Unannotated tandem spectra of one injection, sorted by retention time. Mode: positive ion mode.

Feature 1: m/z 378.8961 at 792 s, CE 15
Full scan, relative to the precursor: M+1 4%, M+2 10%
{"ms2": [[154.967,72],[157.065,49],[172.170,74],[189.115,94],[191.096,72],[196.997,45],[201.043,34],[225.027,100],[261.180,60],[279.088,49],[285.176,79],[300.788,96],[311.075,30],[321.243,45],[341.019,43],[372.912,47]]}

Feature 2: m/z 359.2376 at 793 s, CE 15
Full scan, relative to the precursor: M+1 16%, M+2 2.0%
{"ms2": [[149.075,5],[174.089,2],[204.994,4],[241.991,6],[247.034,6],[255.849,6],[261.106,3],[305.094,2],[328.965,3],[344.333,3],[359.236,100]]}

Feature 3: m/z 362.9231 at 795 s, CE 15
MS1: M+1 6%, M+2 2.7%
{"ms2": [[114.859,100],[118.110,43],[119.141,41],[139.974,51],[140.084,37],[155.037,68],[158.963,35],[194.922,46],[197.027,39],[217.160,53],[223.946,35],[226.211,44],[232.847,52],[245.045,36],[258.908,35],[269.067,37],[306.043,54],[310.922,43],[313.086,53],[331.719,70],[349.928,35],[359.682,36]]}

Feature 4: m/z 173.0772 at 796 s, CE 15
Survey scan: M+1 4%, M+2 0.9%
{"ms2": [[108.067,38],[117.056,28],[118.051,22],[126.132,30],[128.065,29],[129.071,49],[130.064,54],[130.067,17],[135.065,28],[136.087,23],[143.068,22],[144.080,100],[146.074,22],[147.096,48],[158.094,61],[159.101,32],[162.088,26]]}

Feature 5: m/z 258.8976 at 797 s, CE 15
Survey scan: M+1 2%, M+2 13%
{"ms2": [[131.069,49],[132.134,27],[137.106,27],[149.084,36],[156.082,27],[157.088,55],[158.091,33],[160.084,51],[175.036,100],[176.106,73],[177.101,25],[184.084,27],[190.158,55],[202.158,35],[203.139,64],[214.101,55],[217.157,42]]}

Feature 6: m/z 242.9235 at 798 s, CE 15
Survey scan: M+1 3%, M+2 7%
{"ms2": [[114.034,85],[124.086,100],[133.057,58],[133.899,49],[142.049,43],[151.927,83],[152.842,51],[160.079,51],[161.091,65],[177.976,46],[182.802,44],[185.106,47],[195.864,49],[198.130,56],[198.240,56],[200.096,76],[202.813,71],[202.943,51],[214.162,57],[215.915,49],[224.994,57],[231.881,65]]}

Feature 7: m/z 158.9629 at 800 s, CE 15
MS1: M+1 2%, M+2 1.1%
{"ms2": [[115.056,46],[115.145,76],[116.061,100],[128.045,37],[142.067,56],[143.069,95]]}

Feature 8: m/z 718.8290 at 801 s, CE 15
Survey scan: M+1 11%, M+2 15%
{"ms2": [[106.950,46],[122.924,10],[147.003,14],[158.963,47],[174.936,50],[176.063,23],[176.937,10],[226.951,55],[234.891,12],[242.922,100],[243.925,13],[243.943,10],[244.920,12],[244.929,11],[310.909,12],[311.197,9],[312.039,12],[378.902,25],[417.050,9],[430.905,16],[446.880,9],[514.896,9]]}

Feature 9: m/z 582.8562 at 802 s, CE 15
{"ms2": [[106.950,52],[124.086,52],[124.140,50],[154.900,33],[176.008,33],[208.046,53],[214.913,46],[216.125,49],[221.001,69],[267.181,56],[284.894,61],[295.161,62],[305.742,36],[310.726,33],[336.189,100],[336.195,54],[358.732,33],[371.294,33],[456.817,35],[487.332,45],[507.729,49],[518.610,55]]}

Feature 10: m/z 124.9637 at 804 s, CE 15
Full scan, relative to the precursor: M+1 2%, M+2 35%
{"ms2": [[108.898,100]]}

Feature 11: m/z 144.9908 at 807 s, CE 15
{"ms2": [[103.955,65],[120.133,61],[130.063,100]]}

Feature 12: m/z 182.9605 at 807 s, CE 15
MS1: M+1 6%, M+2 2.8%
{"ms2": [[100.896,21],[100.953,82],[101.035,29],[101.949,100],[101.964,19],[102.954,31],[141.916,22],[141.922,23],[143.912,17],[143.917,89],[145.909,23],[159.997,53]]}

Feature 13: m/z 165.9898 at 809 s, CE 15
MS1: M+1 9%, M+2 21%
{"ms2": [[108.961,84],[108.965,18],[109.076,100],[117.091,50],[125.986,41],[143.073,45],[154.063,32]]}

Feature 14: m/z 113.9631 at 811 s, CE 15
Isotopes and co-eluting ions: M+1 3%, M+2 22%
{"ms2": [[102.072,64],[103.094,86],[106.896,100]]}

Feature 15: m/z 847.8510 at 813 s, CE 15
{"ms2": [[230.081,61],[293.164,42],[446.857,48],[452.255,82],[489.229,43],[523.792,58],[526.713,27],[535.679,31],[573.903,43],[591.802,31],[611.314,42],[644.149,58],[658.273,30],[721.260,39],[744.524,33],[755.393,39],[786.180,100],[787.454,49],[793.045,67],[797.837,58],[807.340,66],[814.472,42]]}

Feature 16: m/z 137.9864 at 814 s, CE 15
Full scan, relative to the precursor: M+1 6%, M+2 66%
{"ms2": [[100.957,53],[105.965,100],[111.976,45],[113.960,67],[124.989,64],[131.861,50],[131.904,67]]}

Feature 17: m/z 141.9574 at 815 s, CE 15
{"ms2": [[100.953,41],[109.966,100],[115.059,76]]}

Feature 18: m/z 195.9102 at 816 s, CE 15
{"ms2": [[113.962,100],[113.974,33],[113.987,21],[115.966,31],[118.918,27],[124.083,29],[140.048,32],[149.136,26],[183.103,24]]}

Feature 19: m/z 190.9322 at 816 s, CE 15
{"ms2": [[107.048,26],[111.007,74],[122.931,52],[132.898,100],[133.063,32],[135.043,52],[138.068,55],[139.939,25],[146.962,73],[150.915,23],[174.065,23],[179.051,21],[182.005,40],[189.086,21]]}

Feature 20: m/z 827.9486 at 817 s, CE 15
{"ms2": [[150.997,100],[287.133,23],[442.343,34],[538.708,24],[587.704,29],[630.630,45],[646.288,28],[648.266,50],[661.133,29],[671.624,59],[680.334,39],[691.637,44],[694.468,38],[720.409,25],[733.379,41],[733.705,42],[740.380,25],[746.010,25],[781.210,33],[795.899,24],[796.747,29],[803.210,29]]}

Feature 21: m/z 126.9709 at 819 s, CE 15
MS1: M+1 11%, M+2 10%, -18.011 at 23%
{"ms2": [[105.112,94],[105.847,57],[110.010,100],[117.594,47]]}

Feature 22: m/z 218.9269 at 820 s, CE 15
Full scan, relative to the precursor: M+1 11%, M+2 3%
{"ms2": [[108.974,28],[116.948,41],[118.921,100],[128.049,41],[132.902,32],[133.940,40],[141.009,28],[143.071,23],[143.861,24],[144.078,20],[150.037,40],[158.969,21],[161.095,76],[167.085,29],[168.025,53],[174.879,54],[190.066,21],[217.089,19]]}

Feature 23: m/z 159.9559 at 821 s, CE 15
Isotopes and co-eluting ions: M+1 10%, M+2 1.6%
{"ms2": [[113.962,100],[121.959,50],[145.062,47]]}

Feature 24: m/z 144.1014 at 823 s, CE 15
{"ms2": [[108.070,78],[119.029,78],[120.922,73],[135.874,100],[144.099,62]]}

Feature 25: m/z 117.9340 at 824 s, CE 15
{"ms2": [[111.087,100]]}

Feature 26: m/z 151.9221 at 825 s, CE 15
{"ms2": [[113.964,100],[124.964,25],[126.270,28]]}

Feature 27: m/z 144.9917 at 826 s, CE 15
{"ms2": [[100.955,25],[112.981,20],[114.031,27],[114.931,15],[118.039,37],[127.133,25],[130.016,100],[137.112,18]]}

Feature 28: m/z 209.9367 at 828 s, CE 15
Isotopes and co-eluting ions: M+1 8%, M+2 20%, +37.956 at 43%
{"ms2": [[101.940,63],[107.933,31],[132.900,18],[132.906,100],[133.909,54],[149.903,29],[149.909,41],[150.905,31],[150.915,41],[150.947,48],[160.937,32],[167.917,50],[178.894,52]]}

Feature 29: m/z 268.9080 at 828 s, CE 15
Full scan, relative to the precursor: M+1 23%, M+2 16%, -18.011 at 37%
{"ms2": [[128.891,24],[132.905,59],[132.912,29],[148.921,43],[149.137,25],[149.907,37],[150.914,24],[150.920,30],[153.868,23],[163.932,21],[166.933,100],[170.928,24],[174.899,54],[186.878,25],[187.977,46],[192.853,22],[194.869,32],[204.875,78],[205.824,27],[226.922,24],[229.084,42],[247.727,23]]}

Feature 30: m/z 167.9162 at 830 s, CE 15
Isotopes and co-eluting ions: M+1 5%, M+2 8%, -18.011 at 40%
{"ms2": [[113.963,71],[130.967,100]]}

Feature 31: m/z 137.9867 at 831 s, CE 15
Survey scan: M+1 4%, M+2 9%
{"ms2": [[103.725,43],[109.152,38],[109.224,27],[109.399,28],[114.947,27],[119.297,25],[120.919,100],[121.334,41],[130.693,34],[131.192,34],[134.130,30]]}

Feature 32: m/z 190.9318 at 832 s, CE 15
{"ms2": [[106.923,32],[110.963,24],[114.960,37],[132.905,100],[135.044,36],[150.915,27],[152.902,44],[162.100,43],[168.926,22]]}

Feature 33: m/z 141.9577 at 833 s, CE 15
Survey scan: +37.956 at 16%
{"ms2": [[107.822,100],[116.068,50]]}

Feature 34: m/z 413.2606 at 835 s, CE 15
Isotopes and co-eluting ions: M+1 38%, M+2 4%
{"ms2": [[139.886,43],[195.884,45],[223.858,57],[224.836,43],[244.789,43],[248.825,87],[249.835,55],[267.852,57],[270.815,49],[276.785,49],[284.853,47],[291.793,68],[300.314,42],[301.138,85],[303.135,60],[303.325,100],[311.842,53],[314.894,47],[323.826,62],[339.272,57],[343.902,45],[369.291,64]]}

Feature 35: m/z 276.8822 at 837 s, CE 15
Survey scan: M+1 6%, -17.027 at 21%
{"ms2": [[127.861,14],[128.872,15],[132.903,51],[133.016,15],[133.912,100],[148.918,13],[149.905,43],[149.924,28],[150.914,32],[151.921,64],[153.915,12],[162.879,10],[167.917,41],[173.048,14],[173.867,12],[174.960,13],[195.911,66],[196.912,18],[201.045,57],[217.806,17],[222.164,11],[262.804,11]]}

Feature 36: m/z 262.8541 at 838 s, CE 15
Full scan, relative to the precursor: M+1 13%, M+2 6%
{"ms2": [[114.918,8],[132.904,17],[133.910,65],[133.914,15],[143.856,8],[149.905,12],[150.913,10],[151.923,100],[153.978,8],[167.915,13],[169.926,9],[170.930,9],[178.886,27],[178.903,10],[193.892,11],[194.935,9],[209.912,13],[211.874,17],[212.760,9],[216.195,15],[220.925,11],[232.961,25]]}

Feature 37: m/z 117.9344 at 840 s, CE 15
{"ms2": [[118.086,100]]}

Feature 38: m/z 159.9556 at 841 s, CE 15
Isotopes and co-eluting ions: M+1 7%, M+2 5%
{"ms2": [[141.977,60],[150.022,100]]}

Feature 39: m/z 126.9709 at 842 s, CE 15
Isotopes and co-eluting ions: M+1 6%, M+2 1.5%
{"ms2": [[107.335,39],[107.506,42],[107.664,68],[109.257,50],[110.118,39],[111.174,42],[114.773,58],[117.354,84],[120.661,60],[120.796,100]]}

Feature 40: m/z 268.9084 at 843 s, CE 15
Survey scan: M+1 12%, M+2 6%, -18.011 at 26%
{"ms2": [[105.013,27],[112.898,37],[115.885,22],[118.869,33],[123.960,36],[132.903,100],[134.895,22],[149.906,88],[150.912,59],[151.894,32],[152.900,35],[156.092,38],[166.928,24],[172.859,35],[174.865,49],[190.882,36],[192.897,23],[192.912,74],[194.862,36],[198.928,33],[210.940,24],[266.901,63]]}

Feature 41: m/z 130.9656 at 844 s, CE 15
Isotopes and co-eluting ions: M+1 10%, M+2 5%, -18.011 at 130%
{"ms2": [[110.135,100],[116.050,47]]}

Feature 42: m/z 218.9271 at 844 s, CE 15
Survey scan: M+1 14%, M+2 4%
{"ms2": [[114.957,92],[115.053,56],[118.917,72],[122.946,28],[124.977,38],[132.970,36],[139.998,32],[142.931,46],[150.915,56],[150.964,100],[162.098,30],[177.045,33],[217.091,54]]}

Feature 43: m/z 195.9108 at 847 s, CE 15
{"ms2": [[113.960,29],[113.966,39],[117.933,36],[119.864,34],[122.978,30],[131.880,28],[136.934,96],[143.886,56],[151.178,50],[156.959,100],[157.942,78],[158.064,60],[158.960,48],[159.135,54],[165.032,48],[168.186,40],[178.810,58],[180.184,66],[184.202,62],[194.023,52]]}

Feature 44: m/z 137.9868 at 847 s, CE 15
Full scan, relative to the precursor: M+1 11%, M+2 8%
{"ms2": [[109.481,100],[118.750,80],[124.152,63]]}

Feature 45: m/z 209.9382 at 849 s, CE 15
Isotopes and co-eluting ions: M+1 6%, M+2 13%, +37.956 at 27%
{"ms2": [[101.019,21],[122.962,19],[132.897,24],[132.902,25],[149.906,100],[150.906,21],[151.893,22],[151.915,38],[156.037,24],[167.909,29],[167.915,36],[169.903,23],[190.838,39],[191.937,35]]}

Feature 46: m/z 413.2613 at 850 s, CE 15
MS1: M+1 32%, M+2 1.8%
{"ms2": [[129.985,47],[151.832,28],[156.042,38],[183.237,35],[191.829,31],[204.834,30],[245.825,32],[248.830,55],[249.834,100],[264.802,32],[277.288,31],[277.785,28],[280.144,26],[292.831,28],[299.839,53],[312.778,55],[321.295,34],[354.762,31],[364.868,29],[385.205,28],[409.184,32],[410.689,28]]}

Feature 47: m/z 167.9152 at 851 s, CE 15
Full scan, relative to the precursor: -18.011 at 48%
{"ms2": [[106.064,100],[144.908,79],[156.094,90]]}

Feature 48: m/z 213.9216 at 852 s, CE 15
{"ms2": [[109.099,33],[130.924,100],[132.905,38],[134.889,36],[203.823,38]]}

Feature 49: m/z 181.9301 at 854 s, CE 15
{"ms2": [[100.954,49],[115.126,73],[122.997,87],[124.047,62],[135.943,51],[136.929,47],[140.074,49],[146.152,53],[149.077,31],[149.907,42],[165.916,31],[170.081,84],[171.835,100],[173.794,40],[175.938,64]]}

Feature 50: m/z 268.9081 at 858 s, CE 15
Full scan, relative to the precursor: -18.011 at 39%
{"ms2": [[122.855,51],[132.902,51],[132.927,67],[149.908,49],[163.213,75],[167.914,100],[169.935,64],[173.918,45],[186.146,47],[189.950,51],[194.870,56],[209.891,49],[210.884,60],[214.850,42],[215.838,55],[219.857,51],[221.865,58],[228.890,42],[237.226,45],[240.025,56],[247.955,44],[256.136,53]]}

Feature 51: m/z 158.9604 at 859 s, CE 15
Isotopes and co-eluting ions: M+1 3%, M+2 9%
{"ms2": [[107.048,100],[112.634,81],[117.933,54]]}

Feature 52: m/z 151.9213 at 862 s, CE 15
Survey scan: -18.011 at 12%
{"ms2": [[109.051,74],[113.964,46],[121.240,100]]}

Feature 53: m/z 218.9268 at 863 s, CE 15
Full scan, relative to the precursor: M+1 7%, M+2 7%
{"ms2": [[114.961,26],[118.920,100],[119.134,26],[132.903,38],[133.912,21],[136.919,32],[136.926,16],[136.931,23],[142.930,20],[143.069,19],[143.154,15],[151.920,15],[172.916,64],[191.000,24],[192.002,15],[205.085,59]]}

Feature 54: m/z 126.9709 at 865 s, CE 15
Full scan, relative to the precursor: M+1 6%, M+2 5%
{"ms2": [[101.594,100]]}

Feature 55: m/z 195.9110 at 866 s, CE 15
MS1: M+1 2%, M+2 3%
{"ms2": [[104.857,31],[117.936,42],[122.950,53],[124.913,40],[138.066,42],[140.941,44],[140.961,100],[152.880,64],[182.824,38],[184.979,31]]}

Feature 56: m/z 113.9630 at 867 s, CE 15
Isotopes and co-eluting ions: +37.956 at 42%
{"ms2": [[114.067,100]]}

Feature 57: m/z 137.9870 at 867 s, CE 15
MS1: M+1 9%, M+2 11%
{"ms2": [[124.857,100],[126.010,100]]}

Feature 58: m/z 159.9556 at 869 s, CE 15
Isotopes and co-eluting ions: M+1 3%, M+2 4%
{"ms2": [[116.973,100],[142.906,75],[145.061,68]]}

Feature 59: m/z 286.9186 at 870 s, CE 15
{"ms2": [[100.887,15],[102.967,33],[147.070,14],[149.908,15],[155.895,19],[157.896,13],[159.201,15],[167.007,17],[177.225,29],[181.990,24],[192.866,25],[195.125,25],[198.927,14],[202.231,14],[209.871,100],[211.873,23],[216.822,15],[227.885,16],[246.893,17],[249.836,14],[260.950,19],[268.961,20]]}

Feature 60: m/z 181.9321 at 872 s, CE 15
{"ms2": [[110.093,100],[110.097,25],[116.973,35],[137.962,46]]}

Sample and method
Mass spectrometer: Waters SYNAPT G2-S
